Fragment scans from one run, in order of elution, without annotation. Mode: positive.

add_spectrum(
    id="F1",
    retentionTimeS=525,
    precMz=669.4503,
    mz_array=[669.448, 667.509, 666.749, 667.074, 667.465, 667.403, 149.061, 667.743, 666.945, 666.420, 652.089],
    intensity_array=[100, 12, 12, 11, 7, 5, 5, 5, 4, 4, 4]
)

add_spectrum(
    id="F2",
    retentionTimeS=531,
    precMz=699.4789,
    mz_array=[699.480, 697.486],
    intensity_array=[100, 1]
)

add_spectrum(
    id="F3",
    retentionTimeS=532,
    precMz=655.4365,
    mz_array=[655.435, 337.104, 338.109, 632.435],
    intensity_array=[100, 12, 7, 4]
)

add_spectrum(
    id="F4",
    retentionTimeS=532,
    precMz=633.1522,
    mz_array=[633.151, 357.071, 356.072, 355.074, 225.062, 373.101, 371.101, 285.014, 223.062, 631.449, 358.066, 431.088, 361.031, 267.998, 301.062, 282.054, 630.443, 598.399, 283.052],
    intensity_array=[100, 3, 2, 2, 1, 1, 1, 1, 1, 1, 1, 1, 1, 1, 1, 1, 1, 1, 1]
)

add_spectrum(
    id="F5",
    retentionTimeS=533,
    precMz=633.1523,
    mz_array=[633.153, 357.070, 223.062, 281.049, 356.077, 355.075, 301.059, 285.012, 361.025, 266.997, 373.100, 631.465, 268.999, 343.016, 227.040, 283.051, 299.064, 333.202, 225.046, 337.107, 355.046, 630.473],
    intensity_array=[100, 4, 2, 1, 1, 1, 1, 1, 1, 1, 1, 1, 1, 1, 1, 1, 1, 1, 1, 1, 1, 1]
)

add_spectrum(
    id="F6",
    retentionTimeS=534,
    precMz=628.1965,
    mz_array=[355.071, 223.064, 281.050, 357.068, 356.076, 371.103, 299.064, 285.012, 225.044, 359.024, 266.999, 341.024, 184.891, 625.460, 282.059, 268.989, 373.088, 155.025, 626.430],
    intensity_array=[100, 63, 51, 29, 28, 28, 24, 23, 21, 19, 19, 14, 14, 11, 10, 10, 10, 9, 9]
)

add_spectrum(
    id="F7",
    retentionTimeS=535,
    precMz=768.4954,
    mz_array=[768.495, 184.076, 599.430, 765.502, 337.111, 600.444, 365.141, 765.400],
    intensity_array=[100, 14, 9, 8, 8, 6, 5, 4]
)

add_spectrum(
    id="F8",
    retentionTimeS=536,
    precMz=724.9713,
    mz_array=[724.969, 284.814, 723.391, 593.331, 599.445, 621.333, 721.983],
    intensity_array=[100, 10, 9, 7, 6, 6, 6]
)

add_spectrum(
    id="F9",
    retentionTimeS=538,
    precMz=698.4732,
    mz_array=[698.469, 695.518, 184.891],
    intensity_array=[100, 6, 5]
)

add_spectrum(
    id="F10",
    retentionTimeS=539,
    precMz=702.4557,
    mz_array=[702.453, 699.477, 699.978, 698.966, 700.478, 211.024, 365.139, 121.065],
    intensity_array=[100, 70, 58, 41, 30, 7, 5, 5]
)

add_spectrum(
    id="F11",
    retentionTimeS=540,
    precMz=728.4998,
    mz_array=[728.499, 725.832, 724.969, 725.487, 726.499, 726.168, 725.972, 725.559, 724.466, 726.427],
    intensity_array=[100, 12, 10, 9, 7, 4, 3, 2, 1, 1]
)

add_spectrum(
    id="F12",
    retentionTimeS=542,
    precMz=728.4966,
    mz_array=[728.500, 725.495, 725.837, 726.503, 726.165, 724.968, 725.560, 726.850, 184.078, 337.105, 725.967],
    intensity_array=[100, 5, 4, 3, 3, 2, 1, 1, 1, 1, 1]
)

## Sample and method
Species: Homo sapiens
MS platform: maXis
Study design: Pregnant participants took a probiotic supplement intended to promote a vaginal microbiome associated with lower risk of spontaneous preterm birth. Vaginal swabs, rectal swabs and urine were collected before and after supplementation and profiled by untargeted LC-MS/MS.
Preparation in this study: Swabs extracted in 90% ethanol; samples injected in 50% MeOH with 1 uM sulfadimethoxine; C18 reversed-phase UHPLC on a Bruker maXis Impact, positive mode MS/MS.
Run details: material: rectal swab; method: C18 RP-UHPLC, positive, Bruker maXis Impact; clinical group: pregnant; treatment: after probiotic supplement
Project: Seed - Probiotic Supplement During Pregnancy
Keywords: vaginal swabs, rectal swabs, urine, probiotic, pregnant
